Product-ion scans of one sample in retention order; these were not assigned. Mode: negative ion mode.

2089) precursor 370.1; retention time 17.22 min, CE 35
ProductMz	INTENSITY
323.2	59
324.1	100

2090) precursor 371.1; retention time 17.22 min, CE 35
ProductMz	INTENSITY
323.1	13
324.3	16
325.1	100

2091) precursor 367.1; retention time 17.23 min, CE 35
ProductMz	INTENSITY
186.1	9
187.1	6
203.1	6
204.1	11
205.2	7
277.2	11
303.1	8
321.1	100
323.1	13
325.0	6

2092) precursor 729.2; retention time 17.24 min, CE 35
ProductMz	INTENSITY
225.4	20
307.1	40
340.9	12
342.5	8
377.1	6
386.8	41
387.5	14
405.4	40
412.7	18
458.3	20
461.6	21
509.5	46
548.9	33
637.4	20
665.1	45
666.1	100
669.7	14
685.6	18
712.2	16

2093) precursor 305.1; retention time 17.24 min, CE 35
ProductMz	INTENSITY
111.1	16
113.0	54
125.0	38
131.0	23
141.1	19
143.1	100
151.0	26
153.0	20
159.0	19
160.9	44
167.0	22
178.7	17
185.0	23
197.1	21
202.0	14
203.3	16
215.1	49
233.2	25
245.0	35
257.0	36
261.2	23
287.1	100

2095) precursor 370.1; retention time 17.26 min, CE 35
ProductMz	INTENSITY
323.2	50
324.1	100

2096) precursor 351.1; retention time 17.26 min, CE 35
ProductMz	INTENSITY
305.0	100
323.2	9

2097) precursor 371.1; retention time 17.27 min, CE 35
ProductMz	INTENSITY
323.1	16
324.5	13
325.2	100

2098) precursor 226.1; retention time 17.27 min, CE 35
ProductMz	INTENSITY
179.0	30
180.0	100

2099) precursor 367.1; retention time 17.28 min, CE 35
ProductMz	INTENSITY
187.1	5
203.2	7
204.1	9
205.2	13
277.1	19
303.1	8
321.0	100
349.2	6

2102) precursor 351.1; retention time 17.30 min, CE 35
ProductMz	INTENSITY
305.0	100
323.2	9

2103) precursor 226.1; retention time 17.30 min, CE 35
ProductMz	INTENSITY
178.9	23
180.0	100

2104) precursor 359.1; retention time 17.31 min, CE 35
ProductMz	INTENSITY
165.1	9
179.1	39
191.4	14
197.0	17
207.4	9
209.0	11
253.2	15
262.3	18
269.0	13
272.5	20
281.2	12
296.9	10
299.1	21
301.9	11
313.2	35
315.1	19
322.2	17
323.1	100
329.2	9
330.9	27
340.3	14
341.2	37

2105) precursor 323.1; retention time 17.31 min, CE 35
ProductMz	INTENSITY
100.9	33
101.8	18
112.9	45
114.0	16
119.0	8
125.0	9
143.0	32
144.0	29
160.9	91
162.0	61
178.9	22
180.0	18
203.0	13
204.1	27
215.9	8
222.1	24
233.0	54
234.1	100
276.2	11
294.1	10
305.2	29
306.1	86

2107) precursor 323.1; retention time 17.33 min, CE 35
ProductMz	INTENSITY
100.9	21
112.9	35
119.0	5
125.0	4
143.0	26
160.9	100
167.1	4
178.9	14
203.0	15
215.1	5
221.1	24
233.0	85
235.2	4
245.1	5
263.1	4
275.0	7
293.0	5
305.2	26

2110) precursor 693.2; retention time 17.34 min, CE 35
ProductMz	INTENSITY
323.1	56
595.2	100

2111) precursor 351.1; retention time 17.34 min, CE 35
ProductMz	INTENSITY
305.1	100
323.2	8

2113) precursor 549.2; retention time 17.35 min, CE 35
ProductMz	INTENSITY
503.2	100

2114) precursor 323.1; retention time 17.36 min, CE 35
ProductMz	INTENSITY
101.0	14
113.0	31
118.9	6
125.0	11
143.0	24
160.9	100
179.1	15
203.0	12
215.1	7
221.0	20
233.0	79
275.1	7
277.1	6
293.1	4
305.1	26

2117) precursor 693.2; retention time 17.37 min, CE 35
ProductMz	INTENSITY
323.2	12
341.3	26
350.6	10
369.2	14
387.2	17
411.4	12
503.2	16
512.6	72
513.4	32
531.2	28
559.8	9
663.3	36
673.4	18
675.3	100

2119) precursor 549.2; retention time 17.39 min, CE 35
ProductMz	INTENSITY
503.2	100

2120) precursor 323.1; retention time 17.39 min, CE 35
ProductMz	INTENSITY
100.9	25
113.0	35
119.0	6
125.0	5
130.9	6
143.0	24
154.9	6
161.0	100
167.0	5
179.0	16
185.0	4
203.0	14
215.0	6
221.0	17
233.0	98
251.0	5
275.2	8
277.1	6
293.1	5
305.2	35

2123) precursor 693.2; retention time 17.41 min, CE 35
ProductMz	INTENSITY
321.1	34
323.4	30
369.2	100
503.5	31
515.1	53
527.1	31
559.1	15
560.8	60
594.6	11
646.7	62
648.7	24
675.3	19

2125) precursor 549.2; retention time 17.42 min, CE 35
ProductMz	INTENSITY
503.2	100

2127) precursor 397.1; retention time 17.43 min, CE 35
ProductMz	INTENSITY
323.2	100
351.1	48

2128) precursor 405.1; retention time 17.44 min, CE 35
ProductMz	INTENSITY
131.0	9
153.0	8
178.8	4
203.0	5
208.8	7
225.0	6
243.2	16
245.1	4
249.2	4
261.4	8
287.4	22
299.2	7
307.2	14
315.1	5
327.1	17
343.3	26
344.9	10
359.1	100
360.0	4
361.1	16
385.1	27
387.2	17

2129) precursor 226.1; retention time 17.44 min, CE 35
ProductMz	INTENSITY
178.9	17
180.0	100

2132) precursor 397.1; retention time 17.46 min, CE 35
ProductMz	INTENSITY
323.1	100
350.9	50
369.1	7

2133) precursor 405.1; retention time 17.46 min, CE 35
ProductMz	INTENSITY
175.2	16
179.3	10
243.2	12
261.0	15
263.2	11
271.1	15
296.0	14
297.2	12
307.0	40
314.9	10
316.9	18
327.3	13
339.1	10
343.5	19
359.1	100
360.4	22
361.2	57
363.4	13
375.0	35
377.3	18
385.0	27
387.3	17

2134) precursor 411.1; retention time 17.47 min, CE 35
ProductMz	INTENSITY
305.1	4
323.2	6
365.2	100

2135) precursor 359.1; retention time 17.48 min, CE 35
ProductMz	INTENSITY
179.0	37
196.9	17
241.1	11
263.3	10
267.1	10
269.3	18
273.8	9
287.1	19
292.2	10
293.1	10
297.3	15
299.1	20
312.4	15
313.1	43
316.2	9
317.3	10
321.7	12
322.5	33
323.3	100
329.2	16
340.1	19
341.3	31

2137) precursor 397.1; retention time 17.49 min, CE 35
ProductMz	INTENSITY
323.2	100
350.5	9
351.1	32

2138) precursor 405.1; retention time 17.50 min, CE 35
ProductMz	INTENSITY
225.1	64
239.2	54
285.3	36
359.2	100
361.1	51

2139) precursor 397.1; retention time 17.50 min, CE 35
ProductMz	INTENSITY
137.0	12
152.9	10
219.1	11
235.3	9
247.2	9
255.1	15
264.9	5
279.0	8
307.3	26
309.2	27
311.1	9
323.2	92
325.2	100
343.1	6
346.0	8
353.0	94
355.1	27
369.1	24
381.3	17

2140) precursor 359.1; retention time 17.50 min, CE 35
ProductMz	INTENSITY
142.9	11
149.8	5
179.0	25
197.1	14
207.0	6
223.0	8
226.1	6
238.1	5
261.2	9
262.0	6
263.0	12
271.1	6
298.4	7
299.1	11
313.1	19
314.5	6
315.2	9
323.2	100
329.2	13
331.1	10
340.0	18
341.2	24

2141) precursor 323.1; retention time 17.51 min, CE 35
ProductMz	INTENSITY
101.0	32
102.0	16
112.9	42
114.0	30
119.0	9
125.0	12
143.1	32
144.1	22
160.9	95
162.0	92
179.1	11
180.1	9
185.9	11
203.0	17
204.1	26
215.7	12
221.3	19
222.1	11
233.1	52
234.1	68
305.2	34
306.2	100

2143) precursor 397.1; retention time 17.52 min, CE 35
ProductMz	INTENSITY
140.9	11
178.9	9
187.2	10
216.3	8
217.2	5
219.1	7
237.3	30
247.3	16
255.2	4
283.3	25
303.0	12
309.2	16
322.2	8
323.1	26
325.1	46
339.2	5
353.0	100
354.4	12
355.4	20
371.2	17
372.7	6
381.1	24

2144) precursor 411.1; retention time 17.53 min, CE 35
ProductMz	INTENSITY
365.1	100

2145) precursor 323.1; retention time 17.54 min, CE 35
ProductMz	INTENSITY
100.9	25
112.9	48
113.9	16
118.9	11
125.0	11
142.9	31
143.9	19
160.9	100
162.0	81
178.9	20
180.0	7
203.0	10
204.0	15
214.9	9
221.0	28
222.1	20
233.0	52
234.1	67
278.0	7
292.9	7
305.1	70
306.1	50

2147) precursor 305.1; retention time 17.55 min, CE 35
ProductMz	INTENSITY
99.0	32
100.9	35
109.2	15
113.0	25
125.0	37
130.8	15
141.0	13
143.0	100
153.1	14
155.0	32
160.9	53
167.0	27
181.1	17
185.3	16
215.1	48
221.2	14
232.9	18
245.3	38
249.2	18
261.3	20
275.1	13
287.1	68

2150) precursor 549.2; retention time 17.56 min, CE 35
ProductMz	INTENSITY
503.3	11
504.3	100

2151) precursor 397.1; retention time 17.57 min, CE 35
ProductMz	INTENSITY
191.0	5
207.0	54
211.0	13
214.9	15
219.0	46
237.1	35
263.2	7
273.2	20
279.3	50
297.4	39
308.9	8
323.3	31
325.3	44
353.0	51
354.8	100
357.6	9
369.3	35
371.4	28
380.4	38
381.1	38

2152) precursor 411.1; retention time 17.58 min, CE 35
ProductMz	INTENSITY
305.2	5
323.1	7
365.1	100

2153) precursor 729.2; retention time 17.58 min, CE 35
ProductMz	INTENSITY
225.3	53
446.8	70
551.0	71
567.5	39
617.4	10
631.1	21
639.4	18
665.5	43
684.4	36
685.5	9
709.0	12
710.6	23
720.0	100

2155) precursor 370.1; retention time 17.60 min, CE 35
ProductMz	INTENSITY
323.2	18
324.1	100

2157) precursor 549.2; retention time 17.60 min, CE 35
ProductMz	INTENSITY
503.4	10
504.3	100

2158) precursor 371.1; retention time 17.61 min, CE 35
ProductMz	INTENSITY
323.2	12
324.1	9
325.1	100

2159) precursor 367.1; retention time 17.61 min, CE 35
ProductMz	INTENSITY
203.2	10
204.3	10
277.2	9
302.9	15
321.1	100
325.2	5
349.3	6

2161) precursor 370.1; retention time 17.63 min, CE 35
ProductMz	INTENSITY
323.2	29
324.1	100

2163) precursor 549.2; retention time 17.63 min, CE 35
ProductMz	INTENSITY
503.4	13
504.2	100

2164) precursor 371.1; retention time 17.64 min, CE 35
ProductMz	INTENSITY
323.1	16
324.2	16
325.2	100

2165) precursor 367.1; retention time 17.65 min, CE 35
ProductMz	INTENSITY
203.1	7
204.1	15
205.2	10
277.0	7
303.1	10
307.3	6
321.1	100
325.2	7

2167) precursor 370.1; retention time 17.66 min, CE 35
ProductMz	INTENSITY
323.1	26
324.2	100

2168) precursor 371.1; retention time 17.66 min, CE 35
ProductMz	INTENSITY
323.2	14
324.2	17
325.1	100

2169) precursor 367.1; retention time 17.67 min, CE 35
ProductMz	INTENSITY
205.0	12
261.4	7
277.1	13
291.1	9
303.1	24
307.2	4
321.1	100
323.1	14

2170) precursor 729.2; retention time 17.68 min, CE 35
ProductMz	INTENSITY
287.6	17
386.1	34
405.3	39
547.3	15
567.6	10
633.0	25
665.4	63
667.3	14
669.3	37
685.2	100
709.4	8
711.1	89

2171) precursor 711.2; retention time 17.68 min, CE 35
ProductMz	INTENSITY
368.3	4
546.3	7
665.3	100

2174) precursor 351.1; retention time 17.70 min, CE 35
ProductMz	INTENSITY
305.1	100
323.3	9

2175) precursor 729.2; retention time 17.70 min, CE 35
ProductMz	INTENSITY
325.0	28
386.0	34
387.1	50
445.1	24
485.5	97
505.3	38
529.8	85
566.2	67
581.3	28
609.0	37
639.1	33
709.0	100

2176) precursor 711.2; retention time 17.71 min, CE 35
ProductMz	INTENSITY
367.1	8
369.3	6
524.4	8
531.2	5
636.4	6
664.7	46
665.4	100
693.3	5

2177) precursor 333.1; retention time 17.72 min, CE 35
ProductMz	INTENSITY
287.1	100

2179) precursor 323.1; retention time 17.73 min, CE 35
ProductMz	INTENSITY
101.0	19
112.9	34
119.0	6
125.0	9
131.0	5
143.0	29
155.1	4
160.9	100
167.0	6
179.1	8
203.0	11
215.1	7
221.0	22
233.0	88
235.2	5
251.1	4
275.0	8
277.2	8
293.2	5
305.2	32

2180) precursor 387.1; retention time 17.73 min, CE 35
ProductMz	INTENSITY
341.2	100

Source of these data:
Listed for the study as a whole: food metagenome, blank sample
MS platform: LTQ-FT (Thermo Fisher Scientific)
This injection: organism: food metagenome; food: Honey
Data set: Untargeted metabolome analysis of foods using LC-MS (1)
